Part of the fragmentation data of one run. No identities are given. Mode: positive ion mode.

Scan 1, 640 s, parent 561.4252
Peak m/z  intensity
===================
95.0167   3
149.0733  4
307.1902  12
558.4554  13
558.5286  3
559.1324  3
559.4052  8
559.4567  14
559.5189  27
561.4267  100

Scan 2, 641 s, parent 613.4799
Peak m/z  intensity
===================
122.0675  1
327.2167  1
355.2137  3
356.2163  1
357.2307  21
358.2337  5
359.2355  1
610.4905  2
611.4633  10
613.4796  100

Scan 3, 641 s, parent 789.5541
Peak m/z  intensity
===================
261.0586  3
279.0726  10
297.0825  8
617.4021  5
674.4638  3
729.5302  9
730.5324  4
786.5895  14
787.5934  9
789.5536  100

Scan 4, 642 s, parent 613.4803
Peak m/z  intensity
===================
355.2144  2
356.2178  1
357.2300  22
358.2336  6
359.2394  1
610.4866  1
611.4638  4
613.4805  100

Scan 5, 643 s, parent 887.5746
Peak m/z  intensity
===================
531.2367  10
559.2305  9
591.2596  100
592.2625  43
593.2667  9
608.2618  15
609.2704  50
610.2740  22
869.5590  10
887.5757  25

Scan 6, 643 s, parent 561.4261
Peak m/z  intensity
===================
95.0155   4
149.0707  4
307.1911  13
308.1968  5
558.4570  5
559.1242  2
559.3834  6
559.4659  16
559.5162  17
561.4248  100

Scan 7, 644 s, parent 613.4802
Peak m/z  intensity
===================
325.1990  1
355.2137  3
356.2167  1
357.2308  26
358.2326  5
359.2394  1
610.4847  1
611.4651  7
613.4799  100

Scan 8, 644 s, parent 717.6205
Peak m/z  intensity
===================
108.0171  29
334.2999  4
349.1894  4
352.3106  100
353.3151  28
398.2996  9
416.3116  93
417.3153  25
418.3105  6
714.5319  7

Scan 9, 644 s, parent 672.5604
Peak m/z  intensity
===================
108.0173  15
334.2990  5
352.3112  100
353.3129  18
398.3031  4
416.3131  33
417.3165  7
422.3016  5
607.4683  6
669.5383  6

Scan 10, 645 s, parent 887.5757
Peak m/z  intensity
===================
531.2360  12
591.2603  100
592.2619  45
593.2667  10
608.2625  15
609.2708  53
610.2736  19
869.5643  13
884.6275  12
887.5751  25

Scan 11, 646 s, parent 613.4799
Peak m/z  intensity
===================
354.2694  2
355.2154  6
356.2117  1
357.2300  32
358.2341  6
359.2457  2
610.4897  3
611.4704  14
611.4894  14
613.4801  100

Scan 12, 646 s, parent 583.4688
Peak m/z  intensity
===================
266.2702  3
308.2827  2
325.2023  3
327.2183  11
328.2216  3
564.5352  1
580.4388  8
581.2773  1
581.4518  24
583.4679  100

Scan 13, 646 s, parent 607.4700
Peak m/z  intensity
===================
323.1852  8
325.1992  7
348.2767  53
349.2802  11
353.2018  6
355.2163  13
604.5254  100
605.4496  9
605.5282  48
607.4730  52

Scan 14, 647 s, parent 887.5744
Peak m/z  intensity
===================
531.2376  10
591.2602  100
592.2630  39
593.2662  9
608.2630  15
609.2699  46
610.2728  18
869.5627  12
885.5582  13
887.5733  28

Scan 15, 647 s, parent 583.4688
Peak m/z  intensity
===================
266.2681  12
284.2811  3
308.2813  5
325.2046  4
326.2937  5
327.2192  9
564.5328  5
580.4393  13
581.4528  27
583.4684  100

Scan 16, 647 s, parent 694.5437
Peak m/z  intensity
===================
374.2952  13
375.2968  4
438.2952  33
439.2990  8
630.5453  24
631.5488  11
632.5540  3
691.5317  3
692.5213  2
694.5438  100

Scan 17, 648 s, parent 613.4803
Peak m/z  intensity
===================
327.2217  1
354.2680  1
355.2139  9
356.2184  2
357.2294  20
358.2341  5
359.2386  2
610.4818  2
611.4948  17
613.4802  100

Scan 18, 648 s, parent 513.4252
Peak m/z  intensity
===================
193.0624  4
221.0575  2
255.2294  2
256.2490  15
257.2544  2
283.2502  14
511.2541  2
511.3485  2
511.4033  2
513.4244  100

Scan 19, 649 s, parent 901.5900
Peak m/z  intensity
===================
531.2376  10
563.2639  12
591.2597  100
592.2628  40
622.2792  9
623.2875  31
624.2902  12
869.5640  16
870.5680  11
901.5916  30

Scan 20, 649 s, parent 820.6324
Peak m/z  intensity
===================
754.5629  1
817.5958  1
817.6917  1
818.6284  1
820.6323  100

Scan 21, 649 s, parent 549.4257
Peak m/z  intensity
===================
95.0168   5
107.0571  2
135.0550  1
149.0714  3
163.0865  1
173.1092  1
307.1907  9
308.1930  4
547.4717  2
549.4262  100

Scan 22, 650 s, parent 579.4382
Peak m/z  intensity
===================
266.2697  46
280.2483  10
282.2665  11
308.2812  30
325.2004  26
326.2949  18
546.5197  15
564.5329  25
577.4560  11
579.4379  100

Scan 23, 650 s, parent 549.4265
Peak m/z  intensity
===================
95.0164   4
149.0713  4
262.2399  2
295.1521  2
295.1901  2
307.1925  13
308.1972  2
546.4594  2
547.4602  2
549.4252  100

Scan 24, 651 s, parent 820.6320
Peak m/z  intensity
===================
184.0520  1
348.1359  1
496.3127  1
640.5715  1
817.5972  1
817.6414  1
817.7081  1
818.6108  1
818.6559  2
820.6317  100

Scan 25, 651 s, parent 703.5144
Peak m/z  intensity
===================
322.1526  1
350.1526  1
422.2661  1
434.2860  1
479.2583  4
480.2578  2
591.3860  18
592.3915  6
701.5654  2
703.5142  100

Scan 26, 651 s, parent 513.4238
Peak m/z  intensity
===================
101.0389  2
123.0148  2
181.0627  2
256.2481  8
257.2520  2
283.2500  9
510.4917  1
511.2088  2
511.2744  2
513.4229  100

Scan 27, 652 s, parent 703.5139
Peak m/z  intensity
===================
322.1520  1
350.1505  1
434.2859  1
479.2577  5
591.3862  17
592.3859  5
593.3943  1
700.5406  1
701.5491  2
703.5146  100

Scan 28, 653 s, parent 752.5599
Peak m/z  intensity
===================
203.1602  14
294.3024  11
307.2880  13
361.2640  100
362.2647  32
392.2829  31
393.2936  12
497.3418  9
612.5439  9
752.5638  17

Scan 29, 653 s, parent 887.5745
Peak m/z  intensity
===================
531.2372  12
549.2477  8
591.2596  100
592.2630  40
593.2666  8
608.2626  14
609.2706  50
610.2744  19
869.5635  10
887.5743  25

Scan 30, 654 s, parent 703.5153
Peak m/z  intensity
===================
97.0688   1
350.1505  1
422.2577  1
461.2473  1
479.2589  4
591.3859  17
592.3931  5
701.4451  1
701.5385  4
703.5148  100

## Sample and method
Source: Sarcophyton glaucum
Acquired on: maXis
Preparation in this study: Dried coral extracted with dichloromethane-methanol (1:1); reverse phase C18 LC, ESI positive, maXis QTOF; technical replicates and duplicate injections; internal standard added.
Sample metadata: latitude and longitude as deposited: 7.27 N, 134.53 E; material: soft coral crude extract; strain: S. glaucum clade F; extract: dichloromethane-methanol (1:1); method: C18 reverse phase, ESI positive, maXis; setting: Short Drop-Off
Project: Sarcophyton coral samples from Palau
